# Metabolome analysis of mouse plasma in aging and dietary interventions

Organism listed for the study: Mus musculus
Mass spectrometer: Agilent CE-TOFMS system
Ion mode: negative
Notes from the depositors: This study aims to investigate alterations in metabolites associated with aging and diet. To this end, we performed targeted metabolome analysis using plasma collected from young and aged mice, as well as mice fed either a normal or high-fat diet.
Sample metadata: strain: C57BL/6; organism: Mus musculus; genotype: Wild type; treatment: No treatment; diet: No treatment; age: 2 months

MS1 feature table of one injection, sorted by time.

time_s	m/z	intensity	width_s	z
1145	60.918	2.7e3	5	-
1145	61.537	1.8e3	8	-
1145	194.989	1.5e3	6	-
1146	682.011	1.9e3	5	-
1146	137.048	1.5e3	13	-
1147	59.909	8.6e3	11	-
1147	118.281	2.1e3	5	-
1147	123.989	2.0e3	5	-
1147	60.360	5.2e3	3	-
1147	92.191	3.8e3	13	-
1147	92.403	2.0e3	4	-
1148	60.854	2.8e3	11	-
1148	92.437	1.9e3	4	-
1148	121.791	1.6e3	5	-
1148	62.067	1.5e3	7	-
1149	118.812	1.9e3	4	-
1149	118.717	1.7e3	5	-
1149	89.021	1.4e3	3	-
1149	60.093	1.1e4	120	-
1149	61.756	1.6e3	8	-
1149	121.881	1.5e3	6	-
1150	120.173	8.4e3	9	-
1150	120.779	3.2e3	5	-
1150	118.236	2.2e3	5	-
1150	118.110	2.1e3	5	-
1150	118.844	1.7e3	7	-
1150	194.984	1.4e3	6	-
1151	59.941	8.0e3	3	-
1151	61.427	2.0e3	5	-
1151	118.838	1.8e3	8	-
1151	121.606	1.8e3	5	-
1151	61.820	1.5e3	6	-
1151	59.979	1.4e4	15	-
1152	61.300	2.3e3	5	-
1152	61.792	1.6e3	8	-
1153	58.669	4.1e3	7	-
1154	59.983	1.3e4	9	-
1154	59.855	9.4e3	7	-
1154	118.679	2.0e3	5	-
1154	137.044	1.5e3	6	-
